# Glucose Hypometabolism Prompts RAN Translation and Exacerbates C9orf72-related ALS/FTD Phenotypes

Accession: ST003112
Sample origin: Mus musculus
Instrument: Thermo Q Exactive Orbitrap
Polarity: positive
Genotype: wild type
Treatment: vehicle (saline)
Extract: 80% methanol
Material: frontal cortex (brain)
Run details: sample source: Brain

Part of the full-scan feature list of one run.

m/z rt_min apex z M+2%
235.079 7.54 2.6e4 - -
151.057 7.56 1.5e5 - -
224.112 7.56 1.5e5 - -
151.055 7.56 6.8e4 - -
217.067 7.56 4.3e4 - -
153.065 7.56 3.6e4 - -
161.070 7.56 2.7e4 - -
188.127 7.58 2.7e5 1 -
283.139 7.58 2.2e5 1 -
371.149 7.58 1.8e5 - -
190.107 7.58 1.5e5 - -
88.112 7.58 1.3e5 - -
150.053 7.58 1.1e5 - -
270.147 7.58 9.8e4 - -
174.112 7.58 6.4e4 - -
308.085 7.58 6.2e4 - -
311.033 7.58 3.0e4 - -
165.102 7.61 4.4e4 - -
189.123 7.61 3.7e4 - -
117.065 7.61 3.7e4 - -
268.164 7.61 2.9e4 - -
150.112 7.63 1.4e5 - -
186.075 7.63 5.0e4 - -
227.112 7.63 4.5e4 - -
146.018 7.63 4.1e4 - -
208.990 7.63 3.9e4 - -
219.079 7.63 3.0e4 - -
145.133 7.63 3.0e4 - -
234.014 7.63 3.0e4 - -
174.038 7.63 2.7e4 - -
146.980 7.65 2.9e5 - -
168.065 7.65 1.6e5 - -
352.122 7.65 3.2e4 - -
251.184 7.65 2.6e4 - -
262.175 7.67 2.0e5 - -
203.102 7.67 1.2e5 - -
208.132 7.67 6.5e4 - -
142.041 7.67 3.4e4 - -
173.078 7.67 2.6e4 - -
148.042 7.69 1.6e5 - -
129.102 7.69 1.3e5 - -
448.188 7.69 8.2e4 - -
234.169 7.69 2.7e4 - -
180.032 7.69 2.6e4 - -
148.060 7.71 2.7e5 - -
112.086 7.71 2.5e5 - -
160.096 7.71 2.1e5 - -
196.096 7.71 1.2e5 - -
309.137 7.71 6.5e4 - -
181.096 7.71 5.3e4 - -
160.108 7.71 3.6e4 - -
178.107 7.71 2.8e4 - -
328.095 7.71 2.6e4 - -
198.123 7.73 1.8e5 - -
224.077 7.73 1.6e5 - -
288.202 7.73 1.6e5 1 -
261.180 7.73 9.2e4 - -
165.113 7.73 6.0e4 - -
260.159 7.73 5.2e4 - -
416.190 7.73 5.0e4 - -
137.065 7.73 4.7e4 - -
287.093 7.73 4.4e4 - -
329.621 7.73 4.0e4 - -
160.133 7.73 4.0e4 - -
249.067 7.73 3.5e4 - -
326.125 7.73 3.5e4 - -
164.081 7.73 3.5e4 - -
143.117 7.73 3.5e4 - -
201.052 7.73 3.3e4 - -
161.117 7.73 3.1e4 - -
537.163 7.73 2.6e4 - -
212.113 7.73 2.6e4 - -
131.089 7.75 2.6e5 - -
116.045 7.75 2.5e5 - -
349.168 7.75 1.7e5 - -
102.066 7.75 1.5e5 - -
150.077 7.75 1.5e5 - -
167.053 7.75 1.4e5 - -
409.200 7.75 1.4e5 - -
303.071 7.75 1.3e5 - -
90.066 7.75 1.1e5 - -
211.112 7.75 9.7e4 - -
158.117 7.75 8.9e4 - -
73.039 7.75 7.9e4 - -
146.069 7.75 7.8e4 - -
123.091 7.75 6.6e4 - -
244.056 7.75 5.9e4 - -
134.069 7.75 5.2e4 - -
122.060 7.75 4.4e4 - -
157.071 7.75 2.8e4 - -
684.199 7.75 2.5e4 - -
431.182 7.77 3.4e5 1 -
330.058 7.77 1.1e5 - -
167.081 7.77 1.0e5 - -
438.173 7.77 8.8e4 - -
407.183 7.77 7.5e4 - -
385.074 7.77 5.0e4 - -
189.035 7.77 4.7e4 - -
195.112 7.77 4.6e4 - -
507.168 7.77 4.0e4 - -
106.065 7.77 4.0e4 - -
288.165 7.77 3.5e4 - -
210.112 7.77 3.5e4 - -
611.181 7.77 2.8e4 - -
115.050 7.77 2.8e4 - -
168.122 7.80 8.6e4 - -
84.081 7.80 7.0e4 - -
283.115 7.80 4.4e4 - -
188.077 7.80 3.5e4 - -
186.148 7.80 3.0e4 - -
144.101 7.82 1.5e5 - -
251.138 7.82 1.0e5 - -
334.182 7.82 6.8e4 - -
276.125 7.82 4.7e4 - -
217.104 7.84 3.1e5 - -
235.114 7.84 1.4e5 - -
266.149 7.84 6.7e4 - -
261.144 7.84 4.7e4 - -
157.133 7.84 4.5e4 - -
153.102 7.84 4.3e4 - -
290.268 7.84 3.0e4 - -
227.060 7.84 2.7e4 - -
257.096 7.86 4.2e5 1 -
155.081 7.86 2.0e5 - -
180.101 7.86 6.7e4 - -
271.139 7.86 4.8e4 - -
169.096 7.86 4.8e4 - -
635.195 7.86 3.2e4 - -
145.985 7.86 3.1e4 - -
165.136 7.86 2.8e4 - -
115.063 7.86 2.8e4 - -
235.092 7.86 2.6e4 - -
113.107 7.88 1.4e5 - -
166.107 7.88 1.1e5 - -
284.159 7.88 8.2e4 - -
305.161 7.88 7.4e4 - -
105.074 7.88 6.4e4 - -
601.332 7.88 4.2e4 - -
106.045 7.88 4.0e4 - -
84.057 7.88 3.8e4 - -
273.069 7.88 3.6e4 - -
252.143 7.88 3.6e4 - -
241.078 7.88 3.0e4 - -
213.122 7.90 3.1e5 1 -
269.123 7.90 1.0e5 - -
339.132 7.90 1.0e5 - -
148.133 7.90 9.7e4 - -
216.122 7.90 7.5e4 - -
100.112 7.90 7.4e4 - -
257.073 7.90 6.9e4 - -
141.102 7.90 6.2e4 - -
79.989 7.90 3.3e4 - -
212.127 7.92 1.9e5 1 -
400.242 7.92 4.6e4 - -
233.914 7.92 4.6e4 - -
170.117 7.92 3.7e4 - -
252.015 7.92 2.8e4 - -
172.107 7.92 2.7e4 - -
334.963 7.94 5.8e4 - -
132.076 7.96 3.1e5 - -
215.138 7.96 2.9e5 1 -
112.087 7.96 2.6e5 1 -
134.117 7.96 2.4e5 1 -
228.097 7.96 1.5e5 - -
103.086 7.96 1.3e5 - -
135.002 7.96 1.0e5 - -
192.122 7.96 9.9e4 - -
151.075 7.96 6.8e4 - -
126.102 7.96 3.6e4 - -
133.075 7.96 3.5e4 - -
281.148 7.96 2.7e4 - -
274.046 7.96 2.6e4 - -
152.070 7.98 2.2e5 1 -
245.149 7.98 5.0e4 - -
235.912 7.98 4.9e4 - -
172.115 8.00 9.8e4 - -
131.081 8.00 5.9e4 - -
233.112 8.00 4.6e4 - -
405.198 8.00 2.9e4 - -
196.063 8.00 2.9e4 - -
99.080 8.00 2.5e4 - -
217.117 8.02 3.2e5 1 -
116.064 8.02 2.1e5 - -
166.072 8.02 1.4e5 - -
162.049 8.02 9.4e4 - -
117.102 8.02 9.1e4 - -
275.159 8.02 7.3e4 - -
359.227 8.02 7.3e4 - -
156.101 8.02 4.1e4 - -
247.078 8.02 4.0e4 - -
228.195 8.02 3.8e4 - -
397.254 8.02 3.7e4 - -
188.053 8.02 3.5e4 - -
134.059 8.02 3.0e4 - -
191.163 8.02 2.5e4 - -
287.116 8.04 1.8e5 - -
161.107 8.04 1.2e5 - -
119.083 8.04 1.1e5 - -
116.083 8.04 6.9e4 - -
128.081 8.04 4.1e4 - -
